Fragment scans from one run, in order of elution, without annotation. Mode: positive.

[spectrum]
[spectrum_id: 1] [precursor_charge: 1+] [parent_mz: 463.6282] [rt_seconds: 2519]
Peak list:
215.0371 <1020> 243.1395 <634> 330.9927 <222> 337.1424 <10000> 338.1277 <1449> 377.1754 <2825> 378.1888 <854> 426.9922 <228>

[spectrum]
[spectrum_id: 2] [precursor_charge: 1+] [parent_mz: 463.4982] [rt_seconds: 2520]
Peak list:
201.0232 <201> 215.0405 <1103> 243.0502 <1283> 333.1487 <200> 337.1409 <10000> 338.1505 <448> 377.1503 <2015> 378.2120 <457>

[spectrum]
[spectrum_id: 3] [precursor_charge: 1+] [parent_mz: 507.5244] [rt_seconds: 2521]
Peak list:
215.0634 <798> 216.0545 <234> 227.0424 <395> 228.1041 <493> 243.0372 <3906> 244.0222 <298> 259.0797 <761> 287.0860 <1542> 381.1902 <10000> 382.2120 <1208>
421.1990 <5669> 422.2238 <1132> 436.2369 <260>

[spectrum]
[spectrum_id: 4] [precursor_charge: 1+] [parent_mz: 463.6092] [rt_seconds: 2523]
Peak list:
200.1105 <291> 215.0504 <1340> 243.0798 <733> 337.1423 <10000> 338.1595 <1460> 377.1795 <2786> 378.1296 <806>

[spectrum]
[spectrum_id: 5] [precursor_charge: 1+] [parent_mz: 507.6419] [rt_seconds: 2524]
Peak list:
213.9845 <261> 215.0430 <327> 227.1313 <300> 243.0867 <3579> 259.0733 <980> 287.1154 <1316> 381.1758 <10000> 382.1749 <1769> 421.1775 <4385> 422.2011 <1769>
423.2614 <314> 435.2623 <501> 436.2009 <237>

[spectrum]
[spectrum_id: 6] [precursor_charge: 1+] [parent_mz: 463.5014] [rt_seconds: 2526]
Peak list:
215.0643 <1345> 243.0619 <403> 337.1293 <10000> 338.1514 <1263> 377.1947 <1653> 378.1785 <428>

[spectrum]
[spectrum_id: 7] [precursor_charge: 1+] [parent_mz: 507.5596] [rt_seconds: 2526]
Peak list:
214.9813 <363> 243.0861 <2351> 259.0907 <1227> 287.1354 <316> 381.1874 <10000> 382.1544 <1796> 407.2502 <338> 421.2000 <2993> 422.2726 <388> 435.2736 <263>

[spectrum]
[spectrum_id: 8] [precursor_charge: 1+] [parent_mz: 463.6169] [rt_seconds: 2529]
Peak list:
215.0464 <1316> 216.0743 <278> 337.1609 <10000> 338.1723 <867> 377.1440 <1191>

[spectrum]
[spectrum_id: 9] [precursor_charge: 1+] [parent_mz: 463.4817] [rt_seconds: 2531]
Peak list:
215.0172 <926> 216.0544 <213> 243.1180 <748> 337.1619 <10000> 338.1723 <1246> 377.1853 <2229> 378.1671 <420>

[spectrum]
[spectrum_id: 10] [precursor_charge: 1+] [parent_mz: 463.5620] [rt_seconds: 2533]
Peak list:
215.0398 <884> 216.1311 <274> 243.0929 <357> 337.1446 <10000> 338.1662 <1906> 377.1635 <2568> 391.2424 <238> 410.8050 <297>

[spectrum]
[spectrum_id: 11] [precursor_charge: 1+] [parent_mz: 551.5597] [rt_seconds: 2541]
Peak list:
213.0843 <369> 215.0211 <1292> 227.1067 <622> 243.0915 <423> 259.0276 <513> 271.1610 <1089> 287.1257 <3110> 288.0390 <508> 303.0777 <1696> 304.0641 <400>
305.2039 <329> 306.0856 <234> 331.1710 <1678> 425.1863 <10000> 426.2088 <1852> 465.1903 <2051> 466.2762 <1074>

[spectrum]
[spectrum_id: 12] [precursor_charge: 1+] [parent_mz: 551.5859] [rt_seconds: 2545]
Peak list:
200.0768 <479> 214.1100 <400> 215.0264 <1204> 227.1174 <202> 229.0873 <379> 243.1246 <833> 244.0678 <325> 248.0546 <208> 259.0368 <765> 271.1048 <717>
272.1145 <327> 287.1065 <4797> 288.1269 <296> 303.0707 <1387> 331.1490 <2332> 332.0643 <312> 425.1851 <10000> 426.2063 <1886> 451.2422 <272> 465.2097 <2842>
466.3391 <606>

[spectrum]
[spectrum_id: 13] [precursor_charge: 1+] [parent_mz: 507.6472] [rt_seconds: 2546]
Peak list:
215.0400 <391> 243.0119 <1583> 259.0826 <994> 287.0924 <925> 288.1390 <222> 381.1555 <10000> 382.1897 <1359> 421.1620 <804> 422.1796 <351>

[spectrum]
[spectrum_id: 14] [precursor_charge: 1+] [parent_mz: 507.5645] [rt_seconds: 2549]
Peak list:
215.0077 <215> 243.0561 <1693> 244.0092 <271> 259.0700 <374> 287.1419 <1346> 381.1780 <10000> 382.1790 <1793> 421.1692 <1150> 422.1619 <469>

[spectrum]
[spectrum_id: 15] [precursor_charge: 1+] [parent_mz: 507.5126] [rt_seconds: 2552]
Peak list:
215.0572 <213> 227.0839 <255> 243.1009 <1105> 259.0602 <544> 261.1746 <222> 287.1097 <964> 381.1508 <10000> 382.1612 <1779> 421.1912 <912>

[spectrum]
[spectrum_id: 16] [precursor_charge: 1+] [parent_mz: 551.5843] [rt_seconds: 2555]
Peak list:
200.1133 <516> 215.0546 <1704> 227.1143 <531> 243.1074 <516> 259.0345 <354> 271.1890 <2009> 287.1196 <3540> 288.1435 <376> 303.0815 <1307> 331.0640 <768>
379.0862 <255> 425.1888 <10000> 426.1809 <1643> 466.1873 <272>

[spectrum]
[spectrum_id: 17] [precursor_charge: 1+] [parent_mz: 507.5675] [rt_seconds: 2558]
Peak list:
227.2323 <231> 243.0302 <1027> 259.1139 <543> 287.1467 <1473> 381.1611 <10000> 382.1861 <1626> 421.0942 <284>

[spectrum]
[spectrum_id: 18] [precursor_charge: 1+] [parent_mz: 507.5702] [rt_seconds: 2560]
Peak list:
200.0860 <250> 227.1160 <634> 243.0620 <1550> 259.1227 <812> 282.3360 <219> 287.0795 <1423> 311.1265 <281> 319.0014 <254> 335.0708 <215> 381.1474 <10000>
382.1271 <887> 421.1860 <836>

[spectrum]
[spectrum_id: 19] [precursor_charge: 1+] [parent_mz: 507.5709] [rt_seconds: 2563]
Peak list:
216.0234 <211> 227.1216 <391> 243.0976 <1813> 259.0676 <457> 260.0548 <475> 287.1477 <1284> 311.1174 <277> 381.1444 <10000> 382.1790 <1559> 421.1867 <1091>

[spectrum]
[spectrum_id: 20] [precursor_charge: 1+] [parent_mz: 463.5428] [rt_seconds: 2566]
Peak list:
215.0423 <1375> 243.0424 <728> 337.1479 <10000> 338.1645 <2085> 391.2292 <290>

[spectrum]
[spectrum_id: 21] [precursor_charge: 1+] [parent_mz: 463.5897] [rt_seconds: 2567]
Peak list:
215.0389 <1080> 243.0705 <1104> 337.1499 <10000> 338.1436 <1498> 377.1728 <484>

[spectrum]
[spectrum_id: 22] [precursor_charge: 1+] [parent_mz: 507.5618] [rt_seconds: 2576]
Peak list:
215.1062 <237> 227.0823 <600> 243.0483 <3687> 244.0572 <699> 256.2737 <2010> 259.0840 <1202> 270.3047 <2598> 284.3184 <1980> 287.0893 <571> 296.2109 <258>
298.3009 <2014> 325.1765 <480> 381.1762 <10000> 382.1366 <2228> 421.1465 <931> 422.1273 <229> 436.2749 <224>

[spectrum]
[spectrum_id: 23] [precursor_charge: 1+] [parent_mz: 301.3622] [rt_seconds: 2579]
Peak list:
245.1086 <10000>

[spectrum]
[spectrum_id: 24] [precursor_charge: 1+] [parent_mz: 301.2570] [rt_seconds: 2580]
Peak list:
245.0340 <10000>

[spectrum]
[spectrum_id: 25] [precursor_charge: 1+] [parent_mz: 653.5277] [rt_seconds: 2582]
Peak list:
213.1431 <400> 214.9792 <485> 227.0754 <770> 228.9883 <352> 243.0868 <2222> 257.0781 <1197> 259.1086 <1052> 271.1229 <2329> 273.1454 <717> 287.1051 <3657>
301.0903 <468> 303.1632 <1171> 315.1851 <867> 331.1784 <1953> 347.1487 <1636> 359.1746 <629> 361.2183 <483> 375.1745 <7559> 376.2086 <670> 391.1905 <3689>
419.2125 <3064> 420.2362 <511> 513.2544 <10000> 514.2603 <1126> 553.2684 <8379> 554.3121 <1122> 567.2888 <914> 568.3043 <676>

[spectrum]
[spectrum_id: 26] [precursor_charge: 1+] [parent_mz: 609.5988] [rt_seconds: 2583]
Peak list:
212.9789 <463> 214.0970 <483> 215.0413 <631> 227.0813 <771> 229.0641 <595> 243.0866 <3203> 257.0880 <897> 259.0203 <895> 271.1216 <2686> 272.1617 <269>
273.1077 <460> 287.1305 <2175> 303.1000 <1055> 315.1567 <1608> 316.1877 <226> 331.1803 <5830> 332.1435 <529> 347.1523 <2163> 349.0892 <345> 361.1285 <249>
375.1863 <1947> 376.1854 <289> 377.1903 <256> 469.2323 <10000> 470.2637 <1332> 509.2625 <3264> 510.2525 <686> 511.3400 <228>

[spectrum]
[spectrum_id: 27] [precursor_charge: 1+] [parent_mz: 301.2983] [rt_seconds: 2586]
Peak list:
201.0223 <1249> 245.0858 <6758> 245.9612 <10000>

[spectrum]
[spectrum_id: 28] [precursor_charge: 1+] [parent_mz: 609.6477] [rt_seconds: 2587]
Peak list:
200.0732 <264> 213.0192 <514> 215.0423 <679> 216.0441 <244> 227.0700 <751> 229.1020 <556> 243.1068 <2949> 244.1135 <273> 257.0990 <865> 259.0394 <1234>
271.1304 <4009> 273.0589 <649> 287.0789 <2305> 288.1575 <417> 303.0790 <1069> 315.1548 <987> 331.1360 <6816> 332.1153 <505> 347.1180 <1882> 349.1749 <275>
361.2220 <228> 375.1774 <2048> 379.1225 <250> 469.2143 <10000> 470.2272 <2219> 509.2784 <5581> 510.2851 <1631> 523.2403 <590>

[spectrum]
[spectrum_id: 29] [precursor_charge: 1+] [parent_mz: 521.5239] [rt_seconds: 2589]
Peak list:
215.1172 <390> 227.0672 <314> 243.0861 <1761> 259.0591 <956> 261.1388 <215> 287.1459 <889> 381.1531 <10000> 382.1393 <1569> 421.2195 <1533>

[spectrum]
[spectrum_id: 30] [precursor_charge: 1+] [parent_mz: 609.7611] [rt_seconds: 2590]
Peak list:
213.0364 <294> 215.0856 <494> 227.0913 <938> 243.0687 <1991> 244.0391 <416> 257.1394 <799> 259.1175 <489> 271.1219 <1265> 273.0588 <406> 287.1325 <1583>
303.1193 <952> 305.2129 <229> 315.1305 <1494> 331.1458 <5513> 332.1304 <516> 347.1381 <1570> 349.2071 <298> 361.1263 <213> 375.1809 <1938> 376.2271 <322>
405.1171 <250> 449.2074 <364> 469.2365 <10000> 470.2200 <2571> 509.2678 <3677> 510.2637 <1008>

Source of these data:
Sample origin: Salinispora
MS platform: amaZon X
Preparation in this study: Crude extracts of Salinispora cultures analysed by LC-MS/MS in positive mode on an amaZon X ion-trap instrument.
Material: crude extract of culture
Method: positive mode, amaZon X ion trap
Data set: Salinispora species from Brazil
Accession: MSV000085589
